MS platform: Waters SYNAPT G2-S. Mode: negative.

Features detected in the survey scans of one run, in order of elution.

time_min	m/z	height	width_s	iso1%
14.28	530.733	2.3e2	23	-
14.28	391.768	2.2e2	25	-
14.28	593.733	2.1e2	48	-
14.34	321.857	3.7e2	43	-
14.34	363.879	3.0e2	36	-
14.34	382.830	2.9e2	28	-
14.34	531.703	2.5e2	52	-
14.34	451.741	2.4e2	41	-
14.40	367.789	5.6e2	49	-
14.40	498.760	4.1e2	36	-
14.40	459.812	4.0e2	48	-
14.40	314.853	3.6e2	53	-
14.40	393.822	2.9e2	12	-
14.40	310.872	2.5e2	16	-
14.40	457.777	2.4e2	23	-
14.40	597.712	2.2e2	31	-
14.40	574.699	1.8e2	33	-
14.48	465.768	6.0e2	48	-
14.48	607.706	3.7e2	48	-
14.48	457.760	3.5e2	33	-
14.48	379.838	2.4e2	20	-
14.53	245.878	2.6e2	23	-
14.61	336.861	4.3e2	31	-
14.61	281.875	4.3e2	56	-
14.61	640.691	2.0e2	16	-
14.67	525.746	4.1e2	52	-
14.67	601.750	3.5e2	21	-
14.75	507.742	2.4e2	44	-
